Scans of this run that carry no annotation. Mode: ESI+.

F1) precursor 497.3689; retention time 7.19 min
495.337;1.00 427.201;0.64
133.101;0.55 150.016;0.55
109.099;0.49 353.259;0.49
494.317;0.49 313.748;0.47
303.290;0.45 490.839;0.45
495.283;0.45 270.310;0.43
441.800;0.43 105.069;0.40
177.111;0.40 202.049;0.40
242.831;0.40 365.314;0.40
451.359;0.40 464.316;0.40
479.346;0.40 482.374;0.40

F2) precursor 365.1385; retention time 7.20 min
365.134;1.00 150.967;0.04
360.236;0.03 281.178;0.03
243.094;0.03 97.062;0.03
231.128;0.03 362.263;0.02

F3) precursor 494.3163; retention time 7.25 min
369.296;1.00 449.254;0.56
370.300;0.28 105.072;0.10
189.163;0.10 451.256;0.09
257.221;0.07 439.353;0.07
450.252;0.06 143.102;0.06
155.107;0.06 159.111;0.05
161.118;0.05 194.208;0.05
413.328;0.05 475.401;0.05
146.985;0.05 414.316;0.05
149.095;0.05 255.226;0.05
121.099;0.05 131.081;0.05

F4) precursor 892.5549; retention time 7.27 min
369.295;1.00 449.253;0.56
471.234;0.31 370.303;0.26
450.259;0.19 365.338;0.11
347.319;0.07 451.251;0.07
817.536;0.06 341.239;0.05
371.298;0.05 446.298;0.05
465.234;0.04 471.308;0.04
444.299;0.04 364.338;0.04
385.350;0.03 348.323;0.03
368.773;0.03 404.239;0.03
811.550;0.03 812.516;0.03

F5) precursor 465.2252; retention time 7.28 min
369.294;1.00 385.267;0.38
449.251;0.36 370.302;0.21
386.281;0.16 450.257;0.16
269.182;0.10 111.085;0.09
333.239;0.08 183.095;0.08
121.065;0.07 159.124;0.07
178.992;0.07 289.205;0.07
442.190;0.07 169.032;0.07
179.159;0.07 249.130;0.07
273.198;0.07 311.215;0.07
345.279;0.07 371.303;0.07

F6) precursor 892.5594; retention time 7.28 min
369.295;1.00 449.252;0.64
471.233;0.32 370.299;0.24
450.257;0.11 817.534;0.10
444.297;0.09 364.341;0.08
445.301;0.07 811.530;0.07
483.219;0.07 812.537;0.06
543.408;0.05 287.181;0.05
475.232;0.05 818.540;0.05
283.172;0.04 329.204;0.04
329.262;0.04 266.107;0.04
147.075;0.04 465.320;0.04

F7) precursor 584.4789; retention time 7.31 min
567.441;1.00 371.234;0.25
133.083;0.24 265.164;0.22
329.307;0.20 221.145;0.19
568.447;0.18 141.110;0.15
479.386;0.14 285.272;0.13
327.196;0.12 177.111;0.12
134.096;0.11 309.188;0.11
369.308;0.11 242.252;0.10
159.076;0.10 315.296;0.10
128.148;0.09 560.324;0.09
277.192;0.08 286.282;0.08

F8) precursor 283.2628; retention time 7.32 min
243.231;1.00 261.242;0.28
225.220;0.15 95.086;0.10
244.234;0.09 97.066;0.07
201.191;0.06 123.117;0.06
135.116;0.05 174.042;0.05
177.111;0.05 183.135;0.05
191.153;0.05 246.228;0.05
127.144;0.05 173.151;0.05
245.219;0.05 281.180;0.05
125.135;0.05 219.206;0.05
227.183;0.05 237.215;0.05

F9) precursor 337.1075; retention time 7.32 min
321.277;1.00 335.174;0.77
256.810;0.74 229.195;0.71
150.063;0.68 151.094;0.68
321.243;0.68 188.008;0.65
319.241;0.65 323.297;0.65
141.099;0.61 315.173;0.61

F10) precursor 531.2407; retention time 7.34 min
531.234;1.00 529.350;0.43
313.212;0.20 314.214;0.15
528.223;0.12 371.259;0.10
355.223;0.07 436.394;0.07
183.004;0.07 412.297;0.07
181.077;0.07 133.099;0.06
208.107;0.06 244.243;0.06
389.264;0.06 372.252;0.06
485.822;0.06 529.208;0.06
211.136;0.06 305.260;0.06
391.324;0.06 112.083;0.06

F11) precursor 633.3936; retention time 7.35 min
413.320;1.00 493.279;0.92
494.283;0.44 414.321;0.31
454.356;0.28 604.362;0.20
141.112;0.17 563.330;0.16
633.389;0.16 564.334;0.14
135.083;0.10 369.300;0.10
207.116;0.09 213.116;0.09
227.045;0.09 321.180;0.09
532.444;0.09 230.081;0.09
149.012;0.09 109.072;0.08
229.192;0.08 255.051;0.08

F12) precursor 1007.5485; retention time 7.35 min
515.261;1.00 1007.535;0.30
516.266;0.24 517.259;0.09
395.311;0.07 513.358;0.06
514.363;0.05 429.274;0.04
413.323;0.04 509.246;0.04
414.326;0.04 142.937;0.03
494.293;0.03 515.378;0.03
110.955;0.03 398.273;0.03
1003.492;0.03 249.023;0.03
228.798;0.03 252.189;0.03
353.233;0.03 1003.532;0.03

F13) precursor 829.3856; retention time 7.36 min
515.262;1.00 516.260;0.28
517.263;0.26 827.664;0.06
195.123;0.06 317.199;0.06
413.313;0.06 744.451;0.06
185.129;0.06 221.114;0.06
485.357;0.06 494.285;0.06
514.352;0.06 618.290;0.06
311.295;0.05 315.215;0.05
325.212;0.05 367.179;0.05
509.230;0.05 391.279;0.04
515.372;0.04 491.293;0.04

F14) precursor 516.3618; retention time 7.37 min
513.353;1.00 436.396;0.78
397.273;0.75 437.401;0.61
391.340;0.45 398.269;0.41
142.937;0.38 514.360;0.38
455.308;0.33 456.311;0.29
143.943;0.20 207.091;0.17
136.116;0.16 379.289;0.16
459.279;0.16 509.845;0.16
329.237;0.15 376.287;0.15
141.090;0.14 221.185;0.14
339.206;0.14 514.191;0.14

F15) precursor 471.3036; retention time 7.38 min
391.340;1.00 195.121;0.34
392.339;0.18 177.113;0.12
469.359;0.09 123.080;0.08
107.047;0.05 124.990;0.05
125.134;0.05 133.090;0.05
159.116;0.05 287.232;0.05
400.272;0.05 435.310;0.05
127.148;0.05 455.351;0.05
241.260;0.04 289.206;0.04
106.070;0.04 209.156;0.04
247.169;0.04 397.299;0.04

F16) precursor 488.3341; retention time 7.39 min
391.340;1.00 392.344;0.31
393.346;0.13 195.120;0.11
408.371;0.09 285.281;0.05
155.104;0.04 409.360;0.04
105.068;0.04 251.199;0.04
113.011;0.03 196.130;0.03
123.114;0.03 137.136;0.03
161.132;0.03 166.983;0.03
91.053;0.03 127.074;0.03
144.088;0.03 149.095;0.03
471.343;0.03 133.087;0.03

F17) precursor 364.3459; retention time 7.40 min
151.095;1.00 347.314;0.47
133.086;0.36 243.101;0.24
303.230;0.24 153.167;0.22
325.201;0.20 285.160;0.19
97.101;0.18 125.094;0.18
196.955;0.18 348.312;0.13

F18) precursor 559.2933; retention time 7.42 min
559.285;1.00 142.940;0.08
480.419;0.08 481.433;0.06
455.333;0.06 515.269;0.04
211.161;0.03 347.254;0.03
557.344;0.03 480.529;0.03
99.082;0.03 236.209;0.03
243.121;0.03 117.068;0.02
151.035;0.02 163.073;0.02
273.171;0.02 107.010;0.02
107.086;0.02 138.071;0.02
145.099;0.02 354.935;0.02

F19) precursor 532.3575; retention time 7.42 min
435.367;1.00 452.393;0.47
436.366;0.28 529.350;0.25
453.394;0.18 314.213;0.13
355.221;0.10 397.274;0.10
530.351;0.10 313.214;0.10
367.194;0.07 119.085;0.07
437.372;0.06 133.064;0.06
327.230;0.06 455.312;0.06
89.054;0.04 239.147;0.04
277.208;0.04 304.683;0.04
222.146;0.04 211.190;0.04

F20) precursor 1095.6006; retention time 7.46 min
559.287;1.00 1095.590;0.26
560.292;0.24 561.288;0.07
457.347;0.06 439.337;0.04
562.288;0.03 458.355;0.03
440.339;0.02

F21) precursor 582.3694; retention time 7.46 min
457.348;1.00 458.351;0.27
501.375;0.17 459.361;0.15
502.381;0.07 111.121;0.06
316.134;0.06 444.219;0.06
423.363;0.06 99.058;0.06
137.059;0.06 514.354;0.05
232.145;0.05 371.236;0.05
199.132;0.05 500.302;0.05
279.232;0.05 293.169;0.05
313.211;0.04 399.220;0.04
567.441;0.04

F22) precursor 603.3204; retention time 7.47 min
603.316;1.00 483.362;0.09
142.937;0.07 337.204;0.07
480.423;0.06 337.171;0.05
439.332;0.05 411.297;0.05
319.192;0.05 193.041;0.05
239.083;0.05 524.352;0.05
479.328;0.04 524.451;0.04
287.148;0.04 325.211;0.04
484.375;0.03 499.367;0.03
553.267;0.03 485.365;0.03
303.226;0.03 320.200;0.03

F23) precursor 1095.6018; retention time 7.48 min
559.287;1.00 560.289;0.30
1095.588;0.29 561.289;0.09
457.359;0.06 562.288;0.05
439.339;0.04 479.335;0.04
459.358;0.03 251.082;0.03
177.095;0.03 405.163;0.03
575.255;0.03 181.067;0.03
447.313;0.03 559.214;0.03
347.262;0.02 436.215;0.02
483.354;0.02 604.304;0.02
215.051;0.02 576.268;0.02

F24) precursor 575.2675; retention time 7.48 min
575.261;1.00 496.419;0.52
479.390;0.43 497.422;0.14
337.201;0.13 480.400;0.12
325.203;0.12 344.212;0.11
136.116;0.08 89.062;0.08
285.272;0.08 493.288;0.08
573.233;0.08 573.385;0.07
243.027;0.07 321.241;0.07
411.180;0.07 436.393;0.07
157.097;0.07 164.993;0.07
283.174;0.07 307.194;0.07

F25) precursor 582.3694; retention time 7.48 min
457.351;1.00 501.374;0.70
502.378;0.36 458.351;0.20
503.382;0.07 140.116;0.04
207.137;0.04 291.266;0.04
100.044;0.04 139.108;0.04
459.358;0.04 294.181;0.04
338.237;0.04 580.413;0.04
113.136;0.04 319.171;0.03
497.423;0.03 558.833;0.03
138.132;0.03 144.095;0.03
311.285;0.03 497.221;0.03

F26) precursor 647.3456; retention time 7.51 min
647.340;1.00 527.391;0.19
524.455;0.16 528.397;0.14
237.073;0.10 142.937;0.09
243.125;0.08 287.145;0.08
645.425;0.08 567.379;0.07
141.112;0.06 175.134;0.06
240.090;0.06 272.151;0.05
542.245;0.05 562.312;0.05
265.102;0.05 390.150;0.05
453.114;0.05 107.080;0.05
129.070;0.05 135.074;0.05

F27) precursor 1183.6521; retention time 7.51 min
603.315;1.00 604.317;0.38
1183.643;0.21 605.317;0.16
606.318;0.05 483.371;0.05
647.344;0.03 502.380;0.03
1083.692;0.02 634.787;0.02
603.129;0.02 501.371;0.02
503.382;0.02

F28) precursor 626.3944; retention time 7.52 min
501.373;1.00 545.400;0.90
502.382;0.49 546.403;0.38
548.415;0.12 159.980;0.10
547.408;0.10 503.373;0.09
542.446;0.08 501.797;0.07
125.059;0.06 181.155;0.06
95.082;0.06 217.006;0.06
181.188;0.05 319.190;0.05
141.110;0.05 205.033;0.05
271.260;0.05 283.243;0.05
338.109;0.05 524.194;0.05

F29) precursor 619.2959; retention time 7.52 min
619.288;1.00 540.445;0.59
541.447;0.30 523.422;0.15
616.568;0.14 617.264;0.13
539.299;0.11 617.562;0.10
542.456;0.09 164.978;0.09
525.488;0.08 405.231;0.08
173.109;0.08 141.111;0.07
177.111;0.07 252.025;0.07
254.281;0.07 271.197;0.07
308.195;0.07 617.445;0.07
139.111;0.07 160.973;0.07

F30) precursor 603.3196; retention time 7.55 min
603.315;1.00 523.417;0.14
524.445;0.11 142.937;0.10
329.303;0.05 327.204;0.04
285.281;0.04 499.365;0.03
484.361;0.03 107.008;0.03
479.392;0.03 151.032;0.03
237.066;0.03 239.082;0.03
277.937;0.02 483.368;0.02
177.113;0.02 601.288;0.02
525.437;0.02 195.058;0.02
435.301;0.02 523.358;0.02

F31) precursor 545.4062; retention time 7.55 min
545.401;1.00 212.096;0.06
419.307;0.06 277.143;0.05
509.316;0.05 329.211;0.05
542.401;0.05 153.130;0.04
179.114;0.04 183.133;0.04
542.439;0.04

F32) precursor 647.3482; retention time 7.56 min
647.341;1.00 527.392;0.17
528.396;0.07 568.477;0.04
142.938;0.04 239.087;0.03
265.101;0.03 567.380;0.03
283.110;0.02 195.059;0.02
221.072;0.02 287.144;0.02
483.368;0.02 569.483;0.02
347.251;0.01 479.332;0.01
529.395;0.01 568.380;0.01
567.443;0.01 151.031;0.01
543.385;0.01 243.117;0.01

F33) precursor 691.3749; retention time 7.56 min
691.366;1.00 571.417;0.40
572.419;0.09 590.435;0.05
591.435;0.05 283.112;0.04
573.420;0.04 587.406;0.04
239.088;0.03 287.144;0.03
243.122;0.03 265.102;0.02
568.475;0.02 347.250;0.02
195.056;0.02 527.383;0.02
142.938;0.02 612.487;0.02
353.150;0.02 365.141;0.02
483.369;0.02 589.433;0.02

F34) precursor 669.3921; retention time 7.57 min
589.428;1.00 590.430;0.41
545.402;0.30 591.435;0.10
546.404;0.10 586.484;0.07
569.474;0.07 585.471;0.05
568.480;0.04 592.445;0.03
567.443;0.03 584.472;0.03
666.326;0.03 547.408;0.02
272.164;0.02

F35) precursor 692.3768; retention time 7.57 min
692.369;1.00 571.418;0.61
572.421;0.35 239.083;0.15
142.937;0.09 573.425;0.06
391.278;0.06 588.416;0.06
309.130;0.06 527.395;0.05
612.498;0.05 283.109;0.04
177.050;0.04 353.159;0.03
365.130;0.03 237.068;0.03
528.385;0.03 294.252;0.03
195.057;0.03 544.386;0.03
590.434;0.03 329.305;0.03

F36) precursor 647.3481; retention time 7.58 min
647.342;1.00 527.394;0.16
567.445;0.09 568.469;0.07
528.393;0.05 195.060;0.03
239.085;0.03 569.479;0.03
483.367;0.03 151.034;0.03
265.103;0.03 142.939;0.02
285.274;0.02 371.226;0.02
567.385;0.02 391.281;0.02
645.436;0.02 348.259;0.02
543.378;0.02 479.334;0.02
529.403;0.02 144.933;0.02

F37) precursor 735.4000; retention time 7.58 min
735.395;1.00 615.446;0.31
633.451;0.14 616.441;0.13
634.451;0.13 635.464;0.10
239.081;0.09 617.435;0.04
655.432;0.04 391.275;0.03
647.330;0.03 733.453;0.03
158.122;0.03 656.508;0.03
265.104;0.03 287.145;0.03
351.174;0.03 590.433;0.03
151.031;0.02 327.144;0.02
336.954;0.02 631.433;0.02

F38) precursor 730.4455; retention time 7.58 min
633.456;1.00 634.457;0.23
635.459;0.12 615.447;0.07
647.340;0.04 649.430;0.03
636.468;0.03 629.493;0.02

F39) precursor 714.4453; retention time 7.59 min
633.453;1.00 589.427;0.78
634.458;0.40 590.430;0.40
635.459;0.12 377.194;0.11
614.514;0.09 177.090;0.08
591.441;0.07 711.529;0.06
127.034;0.06 210.109;0.06
453.270;0.05 628.496;0.05
333.271;0.05 630.504;0.05
271.256;0.05 123.041;0.04
327.184;0.04 349.258;0.04
633.651;0.04 711.687;0.04

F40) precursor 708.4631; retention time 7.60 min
628.497;1.00 612.501;0.38
629.502;0.37 611.473;0.26
633.456;0.21 630.507;0.18
613.498;0.10 365.128;0.08
133.086;0.06 98.067;0.05
221.117;0.05 631.514;0.04
163.076;0.04 614.502;0.04
139.148;0.04 240.091;0.04
117.090;0.03 207.999;0.03
353.207;0.03 366.144;0.03
75.966;0.03 151.112;0.03

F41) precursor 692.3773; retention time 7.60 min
692.371;1.00 571.418;0.59
572.419;0.29 611.471;0.18
612.478;0.16 239.083;0.12
573.426;0.10 142.939;0.10
265.102;0.10 483.367;0.08
195.059;0.08 287.143;0.08
131.008;0.07 309.128;0.06
221.148;0.06 587.406;0.05
527.388;0.05 592.432;0.05
283.111;0.05 435.306;0.04
591.432;0.04 269.178;0.04

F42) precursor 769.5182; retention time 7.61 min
677.481;1.00 672.527;0.63
673.528;0.33 674.530;0.12
605.399;0.07 677.577;0.06
220.163;0.05 517.343;0.05
233.069;0.05 133.089;0.05
513.358;0.05 161.084;0.04
675.813;0.04 125.132;0.04
142.935;0.04 291.123;0.04
325.277;0.04 251.069;0.03
693.457;0.03 678.484;0.03
633.447;0.03 655.495;0.03

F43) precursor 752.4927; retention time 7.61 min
672.524;1.00 673.532;0.47
677.481;0.45 657.532;0.28
674.536;0.23 656.524;0.19
691.362;0.16 337.102;0.13
628.509;0.11 658.543;0.10
703.326;0.10 191.109;0.09
437.300;0.09 570.768;0.09
124.990;0.09 677.287;0.09
133.083;0.08 483.314;0.08
655.497;0.08 692.381;0.08
221.140;0.08 266.170;0.08

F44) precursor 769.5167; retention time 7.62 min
672.523;1.00 677.481;0.79
673.529;0.40 674.526;0.12
678.477;0.05 675.531;0.03
655.503;0.03 133.084;0.03
473.318;0.03 767.337;0.02
221.140;0.02 673.448;0.02
189.042;0.02 649.415;0.02

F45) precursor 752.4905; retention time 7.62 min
672.525;1.00 673.529;0.36
656.528;0.25 677.477;0.21
657.534;0.09 674.537;0.09
655.495;0.08 214.154;0.05
615.431;0.05 329.312;0.05
115.079;0.05 628.502;0.05
262.114;0.04 199.098;0.04
670.897;0.04 413.328;0.04
616.446;0.04 133.085;0.04
382.253;0.04 495.276;0.04
747.465;0.04 689.357;0.03

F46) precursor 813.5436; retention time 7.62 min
716.551;1.00 721.509;0.73
717.557;0.36 722.508;0.13
718.555;0.09 285.291;0.03
133.082;0.03 255.147;0.03
402.702;0.03 309.268;0.02
329.302;0.02 700.540;0.02
716.472;0.02 721.880;0.02
218.023;0.02 400.857;0.02
473.296;0.02 633.449;0.02
719.571;0.02 177.113;0.02
233.070;0.02 282.911;0.02

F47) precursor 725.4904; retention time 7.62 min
633.456;1.00 628.497;0.46
629.500;0.25 630.501;0.06
649.426;0.05 631.527;0.03
723.453;0.03 207.051;0.02
628.148;0.02 700.445;0.02
439.339;0.02 101.063;0.02
233.073;0.02 517.339;0.02
160.033;0.02 201.033;0.02
722.513;0.02

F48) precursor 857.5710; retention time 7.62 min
760.577;1.00 765.532;0.62
761.580;0.30 762.581;0.14
766.527;0.12 233.073;0.08
743.565;0.06 840.540;0.06
385.230;0.05 515.319;0.05
134.087;0.04 483.292;0.04
763.582;0.04 669.157;0.04
781.552;0.04 338.112;0.04
352.024;0.04 522.257;0.04
760.716;0.04 133.083;0.03
301.213;0.03 367.149;0.03

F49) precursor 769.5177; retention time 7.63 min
672.526;1.00 677.481;0.62
673.529;0.42 674.528;0.11
133.084;0.04 117.086;0.03
757.428;0.03 752.491;0.03
675.540;0.03 678.492;0.03
655.494;0.02 676.279;0.02
767.539;0.02 99.040;0.02
693.452;0.02 185.129;0.02

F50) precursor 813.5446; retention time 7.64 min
716.549;1.00 721.505;0.59
717.552;0.49 718.554;0.09
722.513;0.08 133.086;0.05
719.556;0.04 811.566;0.03
699.546;0.03 167.068;0.03
634.472;0.03 737.476;0.02
797.515;0.02 291.188;0.02
177.108;0.02 359.223;0.02
641.336;0.02 705.321;0.02
193.137;0.02 637.490;0.02
774.249;0.02 180.097;0.02

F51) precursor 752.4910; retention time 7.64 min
672.522;1.00 677.480;0.28
673.526;0.19 656.530;0.18
655.501;0.08 674.535;0.08
749.514;0.07 217.026;0.05
277.192;0.05 671.321;0.05
516.651;0.05 750.497;0.05
215.095;0.04 124.990;0.04
139.036;0.04 246.048;0.04
272.965;0.04 301.206;0.04
515.364;0.04 174.985;0.04
209.110;0.04 216.906;0.04

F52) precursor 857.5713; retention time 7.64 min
760.577;1.00 765.534;0.52
761.578;0.41 762.579;0.14
766.538;0.09 763.578;0.06
773.010;0.04 333.123;0.04
411.273;0.03 511.340;0.03
312.219;0.03 97.102;0.03
178.114;0.03 546.299;0.03
601.312;0.03 417.306;0.03
468.327;0.03 681.469;0.03
696.452;0.03 133.086;0.03
301.202;0.03 447.385;0.03

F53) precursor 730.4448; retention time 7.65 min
633.454;1.00 634.456;0.34
635.455;0.11 615.440;0.11
691.319;0.06 655.482;0.05
285.269;0.04 650.421;0.04
630.511;0.04 273.159;0.03
221.143;0.03 446.389;0.03
195.074;0.03 255.166;0.03
289.206;0.03 559.308;0.03
233.179;0.03 439.226;0.03
483.288;0.03 628.507;0.03
713.932;0.03 228.948;0.03

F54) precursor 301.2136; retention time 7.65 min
301.211;1.00 258.249;0.39
240.242;0.23 257.245;0.16
110.105;0.10 96.089;0.08
259.249;0.08 275.258;0.07
276.262;0.07 215.203;0.05
285.283;0.05 103.071;0.05
123.116;0.05 155.112;0.05
267.164;0.05 113.057;0.05
141.090;0.05 181.161;0.05
195.174;0.05 216.207;0.05
247.163;0.05 89.062;0.04

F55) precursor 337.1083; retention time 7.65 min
337.104;1.00 313.205;0.04
331.218;0.04 217.179;0.04
108.074;0.03 157.883;0.03
257.241;0.03 335.240;0.03
335.187;0.02

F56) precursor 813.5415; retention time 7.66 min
716.553;1.00 721.505;0.63
717.554;0.40 718.563;0.15
677.484;0.08 699.526;0.07
420.285;0.05 498.370;0.05
719.566;0.05 797.505;0.05
796.499;0.05 811.458;0.05
124.080;0.04 146.916;0.04
251.180;0.04 717.443;0.04
722.518;0.04 209.176;0.04
279.185;0.04 553.390;0.04
811.033;0.04 134.090;0.04

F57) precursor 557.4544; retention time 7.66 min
301.209;1.00 537.425;0.19
302.209;0.17 538.442;0.12
554.459;0.10 175.148;0.09
113.057;0.09 137.132;0.09
300.230;0.09 301.061;0.08
328.197;0.08 555.368;0.08
105.070;0.08 121.058;0.08
212.160;0.08 319.238;0.08
502.123;0.08 519.303;0.08
539.448;0.08 108.088;0.08
237.149;0.08 244.041;0.08

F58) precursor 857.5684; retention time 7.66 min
760.579;1.00 765.535;0.79
761.580;0.49 762.580;0.17
766.540;0.10 845.479;0.08
515.360;0.06 291.201;0.06
853.630;0.06 101.055;0.06
143.000;0.06 199.177;0.06
246.866;0.06 345.204;0.06
701.919;0.06 141.090;0.06
293.169;0.06 297.213;0.06
363.251;0.06 419.104;0.06
555.047;0.06 764.521;0.06

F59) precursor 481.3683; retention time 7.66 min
481.364;1.00 479.343;0.24
340.269;0.10 445.805;0.09
141.115;0.08 251.101;0.07
424.812;0.07 441.367;0.07
277.189;0.07 445.360;0.07
277.163;0.07 114.968;0.06
258.253;0.06 193.118;0.06
299.077;0.06 323.222;0.06
387.193;0.06 223.066;0.06
266.098;0.06 326.709;0.06
331.253;0.06 347.851;0.06

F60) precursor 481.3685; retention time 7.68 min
481.363;1.00 479.346;0.16
283.196;0.09 363.232;0.08
399.282;0.08 237.149;0.08
399.314;0.08 425.832;0.08
300.975;0.07 427.822;0.07
457.777;0.07 131.004;0.07
159.081;0.07 168.983;0.07
372.318;0.07 95.084;0.06
112.085;0.06 113.970;0.06
151.112;0.06 298.291;0.06
302.215;0.06 329.215;0.06

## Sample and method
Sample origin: Homo sapiens
MS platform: maXis
Material: skin swab
Data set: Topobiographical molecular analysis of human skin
